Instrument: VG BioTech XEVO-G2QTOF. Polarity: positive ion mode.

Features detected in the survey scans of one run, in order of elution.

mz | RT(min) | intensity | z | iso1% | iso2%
1023.801 | 5.16 | 3.7e2 | - | - | -
649.171 | 5.16 | 4.8e2 | - | - | -
314.137 | 5.16 | 3.8e2 | - | - | -
511.192 | 5.16 | 7.5e2 | - | - | -
649.186 | 5.17 | 5.6e2 | - | - | -
821.295 | 5.17 | 4.2e2 | - | - | -
613.183 | 5.17 | 7.7e2 | - | - | -
1024.021 | 5.17 | 5.0e2 | - | - | -
614.194 | 5.18 | 4.0e2 | - | - | -
511.185 | 5.18 | 8.5e2 | - | - | -
663.118 | 5.19 | 5.3e2 | 1 | 31 | -
609.153 | 5.19 | 6.4e2 | - | - | -
645.243 | 5.19 | 4.0e2 | - | - | -
632.228 | 5.19 | 6.8e2 | - | - | -
482.191 | 5.19 | 5.4e2 | 1 | 36 | -
130.969 | 5.19 | 4.1e2 | - | - | -
537.222 | 5.19 | 4.8e2 | - | - | -
1104.587 | 5.20 | 4.4e2 | - | - | -
646.243 | 5.20 | 1.0e3 | 1 | 41 | -
110.020 | 5.20 | 4.4e2 | - | - | -
648.161 | 5.20 | 9.8e2 | - | - | -
1104.603 | 5.22 | 1.1e3 | - | - | -
1104.347 | 5.23 | 9.0e2 | 2 | 72 | -
112.018 | 5.23 | 5.8e2 | - | - | -
1104.592 | 5.23 | 7.0e2 | - | - | -
764.277 | 5.24 | 3.7e2 | - | - | -
1105.085 | 5.24 | 3.6e2 | - | - | -
130.008 | 5.24 | 4.6e2 | - | - | -
1105.107 | 5.24 | 4.9e2 | - | - | -
158.004 | 5.24 | 5.8e2 | - | - | -
1104.832 | 5.25 | 6.3e2 | - | - | -
597.200 | 5.26 | 7.9e2 | 1 | 44 | 14
611.178 | 5.27 | 5.8e2 | 1 | 33 | -
608.164 | 5.27 | 5.6e2 | - | - | -
636.321 | 5.27 | 4.1e2 | - | - | -
597.190 | 5.28 | 6.2e2 | - | - | -
820.292 | 5.28 | 6.9e2 | - | - | -
820.280 | 5.28 | 7.4e2 | - | - | -
1104.352 | 5.28 | 4.0e2 | - | - | -
484.205 | 5.29 | 6.5e2 | - | - | -
1139.389 | 5.29 | 4.4e2 | - | - | -
642.189 | 5.29 | 3.7e2 | - | - | -
597.211 | 5.30 | 5.1e2 | - | - | -
155.106 | 5.30 | 3.6e2 | - | - | -
475.175 | 5.31 | 5.6e2 | - | - | -
747.144 | 5.31 | 6.1e2 | - | - | -
466.195 | 5.31 | 8.6e2 | - | - | -
467.169 | 5.31 | 4.8e2 | - | - | -
529.210 | 5.32 | 1.0e3 | - | - | -
1119.359 | 5.32 | 5.8e2 | 1 | 87 | 37
1140.385 | 5.32 | 4.9e2 | - | - | -
1139.348 | 5.32 | 7.5e2 | 1 | 80 | -
1217.317 | 5.32 | 9.4e2 | 1 | 64 | -
1139.389 | 5.32 | 8.6e2 | - | - | -
221.157 | 5.32 | 4.1e2 | - | - | -
747.118 | 5.32 | 4.1e2 | - | - | -
747.133 | 5.32 | 5.5e2 | - | - | -
533.258 | 5.32 | 4.7e2 | 1 | 39 | -
1218.329 | 5.33 | 5.0e2 | - | - | -
221.152 | 5.33 | 3.6e2 | - | - | -
509.191 | 5.33 | 6.8e2 | - | - | -
529.220 | 5.33 | 6.0e2 | - | - | -
573.150 | 5.33 | 5.5e2 | - | - | -
467.179 | 5.33 | 4.5e2 | - | - | -
1119.318 | 5.33 | 3.8e2 | - | - | -
209.154 | 5.33 | 3.6e2 | - | - | -
1119.337 | 5.33 | 6.3e2 | 1 | 61 | -
495.199 | 5.33 | 3.9e2 | - | - | -
631.273 | 5.33 | 5.5e2 | - | - | -
749.129 | 5.34 | 4.0e2 | 1 | 36 | 24
453.264 | 5.34 | 8.1e2 | 1 | 29 | -
630.288 | 5.34 | 6.2e2 | - | - | -
630.267 | 5.34 | 8.5e2 | - | - | -
453.273 | 5.34 | 7.0e2 | - | - | -
573.137 | 5.34 | 4.9e2 | - | - | -
747.141 | 5.35 | 4.9e2 | - | - | -
1119.371 | 5.35 | 3.6e2 | - | - | -
453.257 | 5.35 | 9.2e2 | - | - | -
737.335 | 5.36 | 8.8e2 | 1 | 47 | -
583.227 | 5.36 | 7.1e2 | 1 | 32 | -
631.275 | 5.36 | 4.3e2 | - | - | -
725.381 | 5.36 | 5.0e2 | - | - | -
737.344 | 5.36 | 7.6e2 | - | - | -
611.177 | 5.36 | 6.1e2 | - | - | -
529.204 | 5.36 | 3.9e2 | - | - | -
554.261 | 5.36 | 3.9e2 | - | - | -
169.084 | 5.37 | 7.3e2 | - | - | -
453.266 | 5.37 | 5.5e2 | - | - | -
583.217 | 5.37 | 5.9e2 | - | - | -
761.268 | 5.37 | 7.7e2 | - | - | -
594.150 | 5.37 | 4.6e2 | - | - | -
185.153 | 5.37 | 6.6e2 | - | - | -
648.398 | 5.38 | 4.6e2 | - | - | -
737.324 | 5.38 | 3.7e2 | - | - | -
186.959 | 5.38 | 3.7e2 | - | - | -
465.188 | 5.39 | 7.6e2 | - | - | -
185.155 | 5.39 | 7.8e2 | - | - | -
167.143 | 5.39 | 5.0e2 | - | - | -
566.207 | 5.39 | 3.9e2 | - | - | -
110.020 | 5.39 | 4.0e2 | - | - | -
149.131 | 5.39 | 3.9e2 | - | - | -
583.225 | 5.40 | 7.1e2 | - | - | -
483.197 | 5.40 | 5.0e2 | - | - | -
553.243 | 5.40 | 8.9e2 | - | - | -
567.221 | 5.40 | 4.0e2 | - | - | -
128.951 | 5.41 | 4.0e2 | - | - | -
761.261 | 5.41 | 4.0e2 | - | - | -
483.209 | 5.41 | 3.6e2 | - | - | -
649.411 | 5.41 | 7.3e2 | - | - | -
579.182 | 5.42 | 4.4e2 | - | - | -
112.018 | 5.42 | 6.1e2 | - | - | -
579.192 | 5.42 | 5.4e2 | - | - | -
466.265 | 5.43 | 3.6e2 | - | - | -
158.003 | 5.43 | 5.2e2 | - | - | -
155.108 | 5.43 | 4.0e2 | - | - | -
130.008 | 5.43 | 4.1e2 | - | - | -
567.216 | 5.44 | 5.3e2 | - | - | -
638.204 | 5.44 | 4.4e2 | - | - | -
169.978 | 5.45 | 4.0e2 | - | - | -
466.260 | 5.45 | 3.8e2 | - | - | -
592.151 | 5.45 | 4.0e2 | - | - | -
387.272 | 5.45 | 3.6e2 | - | - | -
110.021 | 5.46 | 4.8e2 | - | - | -
466.268 | 5.46 | 3.7e2 | - | - | -
638.198 | 5.46 | 9.5e2 | - | - | -
512.238 | 5.47 | 5.0e2 | - | - | -
495.218 | 5.47 | 3.9e2 | - | - | -
565.221 | 5.48 | 7.0e2 | 1 | 35 | -
510.174 | 5.48 | 4.2e2 | - | - | -
158.005 | 5.48 | 4.8e2 | - | - | -
169.086 | 5.49 | 1.0e3 | - | - | -
514.232 | 5.49 | 4.7e2 | - | - | -
566.219 | 5.49 | 5.9e2 | 1 | 39 | -
158.003 | 5.49 | 4.9e2 | - | - | -
155.107 | 5.50 | 3.9e2 | - | - | -
185.153 | 5.50 | 3.9e2 | - | - | -
593.169 | 5.50 | 1.0e3 | - | - | -
607.144 | 5.50 | 5.6e2 | - | - | -
499.194 | 5.51 | 4.4e2 | - | - | -
547.202 | 5.51 | 4.3e2 | - | - | -
499.201 | 5.51 | 5.5e2 | - | - | -
1249.296 | 5.52 | 8.0e2 | 1 | 34 | -
607.151 | 5.52 | 8.1e2 | - | - | -
547.199 | 5.52 | 6.0e2 | - | - | -
1153.359 | 5.53 | 5.2e2 | 1 | 28 | -
628.156 | 5.53 | 4.6e2 | - | - | -
583.229 | 5.53 | 4.2e2 | - | - | -
763.139 | 5.53 | 8.9e2 | 1 | 28 | -
667.191 | 5.53 | 7.3e2 | 1 | 59 | -
568.226 | 5.53 | 6.7e2 | - | - | -
1169.347 | 5.54 | 1.0e3 | 1 | 74 | -
169.088 | 5.54 | 5.7e2 | - | - | -
1053.369 | 5.54 | 3.9e2 | - | - | -
499.199 | 5.54 | 9.2e2 | - | - | -
628.164 | 5.54 | 5.5e2 | 1 | 25 | -
525.269 | 5.55 | 8.9e2 | - | - | -
763.147 | 5.55 | 4.1e2 | - | - | -
628.155 | 5.55 | 3.9e2 | - | - | -
510.186 | 5.55 | 1.0e3 | - | - | -
1153.343 | 5.55 | 9.1e2 | - | - | -
511.197 | 5.56 | 5.1e2 | - | - | -
568.219 | 5.56 | 6.3e2 | - | - | -
1250.275 | 5.56 | 5.5e2 | - | - | -
209.156 | 5.56 | 4.3e2 | - | - | -
1170.333 | 5.56 | 4.1e2 | 1 | 37 | -
1250.304 | 5.56 | 9.1e2 | - | - | -
628.172 | 5.56 | 3.9e2 | - | - | -
499.193 | 5.56 | 7.9e2 | - | - | -
1250.320 | 5.56 | 7.4e2 | - | - | -
111.023 | 5.56 | 5.4e2 | - | - | -
761.128 | 5.56 | 4.4e2 | 1 | 40 | -
763.130 | 5.57 | 9.0e2 | - | - | -
547.203 | 5.57 | 6.5e2 | - | - | -
1169.378 | 5.57 | 6.2e2 | 1 | 67 | 24
525.259 | 5.57 | 5.7e2 | - | - | -
1249.327 | 5.57 | 4.4e2 | - | - | -
499.203 | 5.58 | 5.5e2 | - | - | -
568.227 | 5.58 | 4.5e2 | - | - | -
511.205 | 5.58 | 4.4e2 | - | - | -
1251.306 | 5.58 | 3.7e2 | - | - | -
169.089 | 5.58 | 5.9e2 | - | - | -
547.210 | 5.58 | 4.2e2 | - | - | -
529.212 | 5.58 | 7.8e2 | - | - | -
763.122 | 5.58 | 6.3e2 | 1 | 43 | -
546.214 | 5.58 | 8.5e2 | - | - | -
609.140 | 5.59 | 5.4e2 | - | - | -
546.191 | 5.59 | 4.7e2 | - | - | -
499.195 | 5.59 | 7.4e2 | - | - | -
763.146 | 5.59 | 3.8e2 | - | - | -
1249.304 | 5.59 | 3.6e2 | - | - | -
584.226 | 5.59 | 4.1e2 | - | - | -
465.192 | 5.60 | 5.3e2 | - | - | -
1151.323 | 5.60 | 4.2e2 | - | - | -
609.162 | 5.60 | 4.2e2 | - | - | -
503.262 | 5.60 | 3.9e2 | - | - | -
583.225 | 5.61 | 9.8e2 | - | - | -
608.140 | 5.61 | 5.9e2 | - | - | -
465.194 | 5.61 | 7.3e2 | - | - | -
545.199 | 5.62 | 8.6e2 | - | - | -
511.190 | 5.62 | 4.5e2 | - | - | -
125.097 | 5.62 | 4.4e2 | - | - | -
511.210 | 5.62 | 3.6e2 | - | - | -
565.209 | 5.63 | 5.1e2 | - | - | -
579.182 | 5.63 | 4.4e2 | 1 | 39 | -
465.188 | 5.63 | 3.9e2 | - | - | -
545.208 | 5.63 | 5.1e2 | - | - | -
169.976 | 5.63 | 4.1e2 | - | - | -
674.227 | 5.64 | 7.9e2 | - | - | -
579.191 | 5.64 | 6.0e2 | 1 | 28 | -
608.147 | 5.64 | 5.7e2 | 1 | 62 | -
625.150 | 5.65 | 6.2e2 | - | - | -
608.157 | 5.65 | 4.3e2 | - | - | -
589.264 | 5.66 | 6.1e2 | - | - | -
528.223 | 5.67 | 4.2e2 | - | - | -
588.274 | 5.68 | 9.6e2 | 1 | 47 | 13
110.021 | 5.68 | 4.8e2 | - | - | -
158.004 | 5.68 | 7.3e2 | - | - | -
528.191 | 5.68 | 5.8e2 | - | - | -
539.201 | 5.68 | 5.0e2 | - | - | -
637.314 | 5.68 | 3.6e2 | - | - | -
491.176 | 5.69 | 5.6e2 | - | - | -
588.253 | 5.69 | 5.3e2 | - | - | -
112.018 | 5.69 | 6.6e2 | - | - | -
530.217 | 5.69 | 5.6e2 | 1 | 31 | -
557.206 | 5.69 | 5.9e2 | - | - | -
139.111 | 5.69 | 4.2e2 | - | - | -
637.333 | 5.70 | 4.1e2 | - | - | -
528.188 | 5.70 | 5.1e2 | - | - | -
539.193 | 5.71 | 8.4e2 | - | - | -
528.207 | 5.71 | 5.5e2 | - | - | -
493.185 | 5.72 | 9.1e2 | 1 | 29 | -
549.214 | 5.72 | 5.0e2 | 1 | 40 | 23
637.315 | 5.72 | 4.6e2 | - | - | -
528.183 | 5.72 | 4.1e2 | - | - | -
491.169 | 5.72 | 9.0e2 | - | - | -
557.196 | 5.72 | 4.7e2 | 1 | 23 | -
567.229 | 5.74 | 3.9e2 | - | - | -
169.087 | 5.75 | 7.9e2 | 1 | 14 | -
169.978 | 5.76 | 4.5e2 | - | - | -
110.021 | 5.76 | 4.2e2 | - | - | -
130.008 | 5.76 | 3.9e2 | - | - | -
511.206 | 5.77 | 5.3e2 | - | - | -
431.216 | 5.77 | 5.8e2 | - | - | -
503.223 | 5.77 | 6.4e2 | - | - | -
529.201 | 5.77 | 4.7e2 | - | - | -
184.988 | 5.77 | 4.0e2 | - | - | -
614.234 | 5.78 | 3.8e2 | 1 | 45 | -
169.087 | 5.79 | 7.4e2 | - | - | -
599.191 | 5.79 | 7.1e2 | 1 | 32 | -
547.200 | 5.79 | 5.5e2 | - | - | -
579.192 | 5.80 | 5.7e2 | 1 | 36 | 17
431.222 | 5.80 | 7.9e2 | - | - | -
169.084 | 5.81 | 5.1e2 | - | - | -
169.975 | 5.81 | 3.8e2 | - | - | -
449.236 | 5.81 | 5.3e2 | - | - | -
158.004 | 5.81 | 4.8e2 | - | - | -
169.087 | 5.82 | 5.5e2 | - | - | -
1137.338 | 5.83 | 1.0e3 | - | - | -
531.196 | 5.83 | 4.0e2 | 1 | 28 | -
531.211 | 5.84 | 5.8e2 | - | - | -
651.195 | 5.84 | 3.7e2 | - | - | -
747.137 | 5.84 | 9.3e2 | - | - | -
1139.333 | 5.84 | 8.3e2 | - | - | -
749.138 | 5.84 | 4.1e2 | 1 | 36 | 26
1120.379 | 5.84 | 7.5e2 | 1 | 35 | -
530.221 | 5.84 | 7.0e2 | - | - | -
1021.394 | 5.85 | 6.7e2 | 1 | 65 | -
612.255 | 5.85 | 4.6e2 | - | - | -
567.230 | 5.85 | 5.6e2 | - | - | -
459.172 | 5.85 | 5.0e2 | - | - | -
1119.381 | 5.85 | 8.3e2 | - | - | -
1140.331 | 5.85 | 6.9e2 | - | - | -
513.195 | 5.85 | 5.0e2 | - | - | -
652.195 | 5.86 | 4.9e2 | - | - | -
1120.323 | 5.86 | 6.7e2 | - | - | -
1218.337 | 5.86 | 7.8e2 | - | - | -
1141.359 | 5.86 | 3.7e2 | - | - | -
651.213 | 5.86 | 4.7e2 | - | - | -
509.181 | 5.86 | 5.4e2 | - | - | -
612.266 | 5.86 | 4.5e2 | - | - | -
1022.379 | 5.87 | 9.4e2 | 1 | 25 | -
749.125 | 5.87 | 6.2e2 | - | - | -
1218.320 | 5.87 | 9.0e2 | - | - | -
1122.350 | 5.87 | 4.0e2 | - | - | -
591.152 | 5.87 | 4.7e2 | - | - | -
527.189 | 5.87 | 4.5e2 | 1 | 51 | -
1217.290 | 5.87 | 9.5e2 | - | - | -
513.211 | 5.87 | 4.9e2 | - | - | -
1219.288 | 5.88 | 4.2e2 | - | - | -
563.194 | 5.88 | 1.0e3 | - | - | -
493.183 | 5.88 | 5.7e2 | - | - | -
1219.349 | 5.88 | 5.0e2 | - | - | -
486.207 | 5.88 | 4.2e2 | - | - | -
1022.362 | 5.88 | 3.8e2 | 1 | 38 | -
745.142 | 5.88 | 4.9e2 | - | - | -
747.145 | 5.89 | 8.8e2 | - | - | -
459.163 | 5.89 | 8.3e2 | - | - | -
1021.361 | 5.89 | 5.6e2 | - | - | -
651.192 | 5.89 | 9.7e2 | - | - | -
513.201 | 5.89 | 8.6e2 | - | - | -
1040.375 | 5.89 | 4.4e2 | - | - | -
153.129 | 5.89 | 3.7e2 | - | - | -
493.191 | 5.89 | 6.6e2 | - | - | -
1121.334 | 5.89 | 5.4e2 | - | - | -
749.123 | 5.89 | 5.0e2 | - | - | -
748.134 | 5.89 | 4.4e2 | - | - | -
509.177 | 5.89 | 4.7e2 | 1 | 50 | -
747.133 | 5.90 | 8.4e2 | - | - | -
531.204 | 5.90 | 5.9e2 | - | - | -
513.212 | 5.90 | 5.5e2 | - | - | -
567.218 | 5.90 | 4.7e2 | - | - | -
1022.400 | 5.90 | 6.1e2 | 1 | 42 | -
747.157 | 5.91 | 3.7e2 | - | - | -
531.217 | 5.91 | 7.3e2 | - | - | -
1219.321 | 5.91 | 4.7e2 | - | - | -
1217.348 | 5.91 | 4.3e2 | - | - | -
513.208 | 5.91 | 4.9e2 | - | - | -
158.960 | 5.92 | 4.1e2 | - | - | -
568.224 | 5.92 | 4.9e2 | - | - | -
513.201 | 5.92 | 4.8e2 | - | - | -
1139.339 | 5.93 | 9.4e2 | - | - | -
1119.363 | 5.93 | 1.1e3 | - | - | -
169.086 | 5.93 | 9.2e2 | - | - | -
643.391 | 5.93 | 4.3e2 | - | - | -
1120.376 | 5.93 | 5.2e2 | - | - | -
749.120 | 5.94 | 4.5e2 | - | - | -
651.202 | 5.95 | 4.8e2 | - | - | -
158.004 | 5.96 | 4.3e2 | - | - | -
563.208 | 5.97 | 6.3e2 | - | - | -
650.205 | 5.97 | 3.6e2 | - | - | -
747.141 | 5.97 | 4.5e2 | - | - | -
163.038 | 5.97 | 3.8e2 | - | - | -
601.304 | 5.98 | 8.0e2 | 1 | 25 | -
662.257 | 5.98 | 4.8e2 | - | - | -
662.275 | 5.99 | 4.2e2 | - | - | -
511.201 | 5.99 | 6.4e2 | 1 | 49 | -
564.207 | 5.99 | 4.0e2 | - | - | -
491.179 | 6.00 | 8.9e2 | - | - | -
112.018 | 6.00 | 9.0e2 | - | - | -
544.211 | 6.01 | 7.8e2 | 1 | 36 | -
158.006 | 6.01 | 5.6e2 | - | - | -
662.264 | 6.01 | 3.6e2 | - | - | -
610.180 | 6.01 | 5.3e2 | - | - | -
572.248 | 6.01 | 6.4e2 | 1 | 39 | -
130.008 | 6.01 | 4.0e2 | - | - | -
484.203 | 6.02 | 3.8e2 | - | - | -
169.978 | 6.02 | 3.7e2 | - | - | -
511.185 | 6.02 | 8.2e2 | 1 | 30 | -
398.346 | 6.03 | 3.9e2 | - | - | -
570.230 | 6.03 | 3.8e2 | - | - | -
545.222 | 6.03 | 7.9e2 | - | - | -
610.160 | 6.04 | 4.9e2 | - | - | -
566.155 | 6.04 | 4.0e2 | - | - | -
184.984 | 6.04 | 3.7e2 | - | - | -
572.252 | 6.05 | 4.9e2 | 1 | 47 | -
151.111 | 6.05 | 4.7e2 | - | - | -
492.185 | 6.05 | 4.0e2 | 1 | 35 | -
112.019 | 6.05 | 6.8e2 | - | - | -
563.187 | 6.06 | 6.2e2 | - | - | -
130.008 | 6.06 | 4.4e2 | - | - | -
153.128 | 6.07 | 3.7e2 | - | - | -
133.100 | 6.09 | 3.9e2 | - | - | -
624.191 | 6.09 | 6.7e2 | - | - | -
622.202 | 6.09 | 5.1e2 | - | - | -
90.505 | 6.09 | 3.7e2 | - | - | -
483.235 | 6.09 | 3.7e2 | - | - | -
622.194 | 6.10 | 5.1e2 | - | - | -
483.243 | 6.10 | 5.3e2 | - | - | -
139.988 | 6.10 | 3.6e2 | - | - | -
158.962 | 6.10 | 1.0e3 | - | - | -
609.161 | 6.11 | 6.0e2 | - | - | -
169.979 | 6.11 | 4.0e2 | - | - | -
622.204 | 6.12 | 4.1e2 | - | - | -
158.003 | 6.12 | 7.2e2 | - | - | -
509.183 | 6.12 | 3.6e2 | - | - | -
483.235 | 6.12 | 7.4e2 | 1 | 26 | 16
130.008 | 6.12 | 4.2e2 | - | - | -
128.950 | 6.13 | 4.2e2 | - | - | -
186.956 | 6.13 | 3.6e2 | - | - | -
609.155 | 6.14 | 3.6e2 | - | - | -
401.364 | 6.15 | 5.9e2 | - | - | -
110.020 | 6.15 | 4.8e2 | - | - | -
401.356 | 6.16 | 6.7e2 | 1 | 24 | -
169.978 | 6.17 | 3.8e2 | - | - | -
226.182 | 6.18 | 4.4e2 | - | - | -
401.353 | 6.18 | 4.9e2 | - | - | -
401.365 | 6.19 | 5.1e2 | - | - | -
467.249 | 6.20 | 4.7e2 | - | - | -
226.177 | 6.20 | 4.9e2 | - | - | -
401.361 | 6.20 | 4.7e2 | - | - | -
511.198 | 6.21 | 7.6e2 | 1 | 27 | -
158.966 | 6.21 | 4.6e2 | - | - | -
400.347 | 6.22 | 6.5e2 | - | - | -
128.950 | 6.23 | 4.2e2 | - | - | -
400.356 | 6.23 | 8.7e2 | - | - | -
110.019 | 6.24 | 4.0e2 | - | - | -
675.230 | 6.26 | 4.8e2 | - | - | -
130.009 | 6.26 | 3.7e2 | - | - | -
158.004 | 6.27 | 6.2e2 | - | - | -
184.989 | 6.27 | 4.0e2 | - | - | -
